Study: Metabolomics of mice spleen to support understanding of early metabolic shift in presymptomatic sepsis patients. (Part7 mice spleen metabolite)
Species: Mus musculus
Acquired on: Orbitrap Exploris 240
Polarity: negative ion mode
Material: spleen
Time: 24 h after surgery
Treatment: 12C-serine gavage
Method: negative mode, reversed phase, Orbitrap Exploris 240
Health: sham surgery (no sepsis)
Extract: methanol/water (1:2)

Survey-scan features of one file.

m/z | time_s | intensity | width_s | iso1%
261.109 | 284 | 1.4e5 | 3 | -
217.083 | 284 | 1.2e5 | 3 | -
337.980 | 284 | 1.1e5 | 2 | -
666.231 | 284 | 1.0e5 | 3 | -
363.084 | 284 | 8.0e4 | 3 | -
417.032 | 284 | 7.7e4 | 4 | -
516.189 | 285 | 4.6e5 | 3 | -
552.166 | 285 | 4.1e5 | 3 | 35
235.120 | 285 | 3.5e5 | 3 | -
345.128 | 285 | 3.0e5 | 3 | -
381.139 | 285 | 3.0e5 | 3 | -
331.060 | 285 | 2.9e5 | 3 | -
303.123 | 285 | 2.5e5 | 3 | -
321.031 | 285 | 2.4e5 | 3 | -
267.146 | 285 | 2.3e5 | 3 | -
330.052 | 285 | 2.2e5 | 3 | -
392.091 | 285 | 1.9e5 | 4 | 18
475.205 | 285 | 1.7e5 | 3 | -
613.198 | 285 | 1.6e5 | 3 | -
347.104 | 285 | 1.5e5 | 3 | -
320.023 | 285 | 1.4e5 | 3 | -
333.060 | 285 | 1.3e5 | 3 | -
257.132 | 285 | 9.9e4 | 3 | -
374.062 | 285 | 8.8e4 | 3 | -
316.152 | 285 | 8.8e4 | 4 | -
323.028 | 285 | 7.3e4 | 3 | -
232.132 | 285 | 6.8e4 | 3 | -
379.006 | 285 | 6.7e4 | 3 | -
364.033 | 285 | 6.6e4 | 3 | -
359.994 | 285 | 6.3e4 | 3 | -
143.119 | 285 | 6.3e4 | 3 | -
603.338 | 286 | 3.1e5 | 3 | 34
102.949 | 286 | 3.6e5 | 5 | -
346.056 | 286 | 1.4e5 | 3 | -
157.872 | 286 | 1.1e5 | 17 | -
349.868 | 286 | 9.7e4 | 28 | -
248.887 | 286 | 8.7e4 | 11 | -
339.941 | 287 | 1.3e5 | 5 | 17
485.237 | 287 | 6.6e4 | 3 | -
301.131 | 288 | 3.3e5 | 3 | 26
251.053 | 288 | 2.5e5 | 3 | 9
274.141 | 288 | 1.6e5 | 3 | -
375.918 | 288 | 1.4e5 | 3 | 9
349.970 | 288 | 1.0e5 | 3 | -
318.167 | 288 | 9.6e4 | 3 | -
420.975 | 288 | 9.3e4 | 3 | -
134.865 | 288 | 2.1e5 | 24 | -
346.162 | 288 | 9.4e4 | 3 | -
288.120 | 289 | 1.4e5 | 3 | -
240.099 | 289 | 1.1e5 | 3 | -
317.099 | 289 | 6.5e4 | 2 | -
444.210 | 289 | 6.1e4 | 3 | -
345.178 | 289 | 6.0e4 | 2 | -
886.465 | 290 | 2.6e5 | 3 | 119
831.422 | 290 | 1.9e5 | 3 | 44
244.130 | 290 | 1.6e5 | 4 | 11
286.189 | 290 | 9.3e4 | 3 | -
373.209 | 290 | 7.8e4 | 3 | -
215.868 | 290 | 3.7e5 | 11 | -
125.873 | 290 | 3.2e5 | 14 | -
382.173 | 290 | 3.1e5 | 3 | 20
217.866 | 290 | 2.6e5 | 14 | -
227.894 | 290 | 2.6e5 | 14 | -
127.870 | 290 | 2.0e5 | 11 | -
197.902 | 290 | 1.4e5 | 14 | -
219.845 | 290 | 1.3e5 | 14 | -
205.840 | 290 | 1.2e5 | 7 | -
207.837 | 290 | 1.2e5 | 4 | -
187.861 | 290 | 1.1e5 | 20 | -
221.842 | 290 | 8.5e4 | 11 | -
402.236 | 290 | 8.3e4 | 3 | -
123.902 | 290 | 6.8e4 | 14 | -
511.793 | 290 | 6.6e4 | 21 | -
153.900 | 290 | 5.8e4 | 15 | -
628.270 | 291 | 1.1e5 | 3 | -
199.072 | 291 | 1.1e5 | 3 | -
414.247 | 291 | 6.6e4 | 3 | -
257.819 | 291 | 6.0e4 | 9 | -
231.099 | 292 | 4.6e5 | 3 | 9
277.086 | 292 | 3.9e5 | 4 | 9
418.144 | 292 | 1.9e5 | 2 | -
343.199 | 292 | 1.8e5 | 2 | -
258.146 | 292 | 1.6e5 | 3 | -
515.146 | 292 | 1.5e5 | 3 | -
429.016 | 292 | 1.2e5 | 3 | -
888.444 | 292 | 1.1e5 | 3 | -
561.152 | 292 | 1.1e5 | 3 | -
372.139 | 292 | 7.0e4 | 3 | -
403.068 | 292 | 6.5e4 | 3 | -
393.040 | 293 | 1.4e5 | 3 | -
438.211 | 293 | 1.0e5 | 3 | -
431.014 | 293 | 7.4e4 | 3 | -
845.392 | 293 | 6.2e4 | 3 | 44
102.949 | 294 | 3.1e5 | 10 | -
601.248 | 294 | 2.6e5 | 3 | -
336.859 | 294 | 2.3e5 | 25 | -
126.881 | 294 | 2.2e5 | 21 | -
229.874 | 294 | 2.0e5 | 20 | -
239.903 | 294 | 2.0e5 | 22 | -
170.871 | 294 | 1.8e5 | 21 | -
302.172 | 294 | 1.6e5 | 3 | -
183.848 | 294 | 1.3e5 | 17 | -
329.183 | 294 | 1.2e5 | 2 | -
211.918 | 294 | 8.8e4 | 14 | -
185.845 | 294 | 8.6e4 | 12 | -
257.914 | 294 | 8.6e4 | 21 | -
667.354 | 294 | 8.5e4 | 3 | -
138.907 | 294 | 8.4e4 | 21 | -
238.858 | 294 | 8.2e4 | 15 | -
182.897 | 294 | 7.6e4 | 21 | -
231.871 | 294 | 7.5e4 | 15 | -
315.167 | 294 | 6.6e4 | 4 | -
199.899 | 294 | 5.8e4 | 14 | -
695.349 | 294 | 1.5e5 | 2 | -
197.890 | 294 | 6.5e4 | 15 | -
348.018 | 295 | 1.8e5 | 3 | -
800.441 | 295 | 1.4e5 | 2 | -
773.454 | 295 | 1.3e5 | 2 | -
823.444 | 295 | 1.2e5 | 2 | 50
613.278 | 295 | 9.7e4 | 3 | -
288.157 | 295 | 8.3e4 | 4 | -
263.044 | 296 | 5.2e5 | 3 | -
371.990 | 296 | 4.5e5 | 3 | -
487.234 | 296 | 4.2e5 | 3 | 51
315.204 | 296 | 3.4e5 | 3 | 18
273.073 | 296 | 3.0e5 | 3 | -
361.961 | 296 | 3.0e5 | 3 | -
358.047 | 296 | 2.2e5 | 3 | -
155.874 | 296 | 1.5e5 | 7 | -
265.041 | 296 | 1.5e5 | 3 | -
568.139 | 296 | 1.2e5 | 3 | -
351.932 | 296 | 1.1e5 | 3 | -
290.063 | 296 | 1.1e5 | 2 | -
363.958 | 296 | 1.1e5 | 3 | -
359.055 | 296 | 9.3e4 | 3 | -
353.929 | 296 | 6.2e4 | 3 | -
445.234 | 296 | 1.7e5 | 2 | -
466.279 | 296 | 1.7e5 | 3 | -
409.257 | 296 | 1.7e5 | 3 | -
815.428 | 296 | 1.6e5 | 3 | 94
639.305 | 296 | 1.6e5 | 2 | -
455.263 | 296 | 1.4e5 | 3 | -
301.152 | 296 | 1.1e5 | 3 | -
472.253 | 296 | 9.1e4 | 2 | -
726.252 | 296 | 7.8e4 | 2 | -
680.246 | 296 | 7.5e4 | 3 | -
396.026 | 297 | 3.5e5 | 3 | 15
385.997 | 297 | 2.4e5 | 3 | 13
357.251 | 297 | 2.1e5 | 3 | -
375.969 | 297 | 1.2e5 | 3 | -
516.268 | 297 | 1.1e5 | 3 | -
359.157 | 297 | 7.3e4 | 3 | -
351.029 | 297 | 6.2e4 | 3 | -
377.966 | 297 | 6.1e4 | 3 | -
102.949 | 298 | 3.4e5 | 8 | -
420.225 | 298 | 2.8e5 | 3 | -
136.910 | 298 | 2.4e5 | 24 | -
180.900 | 298 | 2.1e5 | 22 | -
128.878 | 298 | 1.4e5 | 21 | -
172.868 | 298 | 1.2e5 | 21 | -
326.830 | 298 | 7.7e4 | 20 | -
247.963 | 298 | 7.2e4 | 15 | -
92.920 | 298 | 6.5e4 | 19 | -
193.877 | 298 | 6.1e4 | 21 | -
695.421 | 298 | 2.8e5 | 3 | 58
723.932 | 298 | 2.3e5 | 3 | 42
358.173 | 298 | 8.9e4 | 3 | -
258.916 | 298 | 6.7e4 | 15 | -
361.953 | 299 | 2.2e5 | 3 | -
766.386 | 299 | 1.4e5 | 3 | 42
363.950 | 299 | 1.2e5 | 3 | -
747.437 | 299 | 7.1e4 | 3 | -
382.010 | 300 | 4.9e5 | 3 | 19
337.012 | 300 | 3.2e5 | 3 | -
326.984 | 300 | 3.1e5 | 3 | -
371.981 | 300 | 3.0e5 | 3 | 16
351.081 | 300 | 1.8e5 | 3 | -
251.053 | 300 | 1.2e5 | 3 | -
372.139 | 300 | 1.1e5 | 3 | -
378.016 | 300 | 1.0e5 | 3 | -
326.997 | 300 | 9.4e4 | 3 | -
259.070 | 300 | 7.9e4 | 3 | -
353.057 | 300 | 7.4e4 | 3 | -
431.182 | 300 | 6.2e4 | 3 | -
415.231 | 300 | 5.8e4 | 3 | -
334.081 | 300 | 2.7e5 | 3 | -
502.173 | 300 | 2.4e5 | 3 | -
403.256 | 300 | 2.3e5 | 3 | -
325.989 | 300 | 2.2e5 | 3 | -
524.284 | 300 | 2.1e5 | 3 | 28
338.015 | 300 | 1.9e5 | 3 | -
327.987 | 300 | 1.8e5 | 3 | 36
300.041 | 300 | 1.6e5 | 3 | -
291.021 | 300 | 1.5e5 | 3 | -
374.012 | 300 | 1.3e5 | 3 | -
301.050 | 300 | 1.2e5 | 3 | -
434.085 | 300 | 1.2e5 | 3 | -
288.157 | 300 | 1.2e5 | 4 | -
496.242 | 300 | 1.1e5 | 3 | -
409.988 | 300 | 9.9e4 | 3 | -
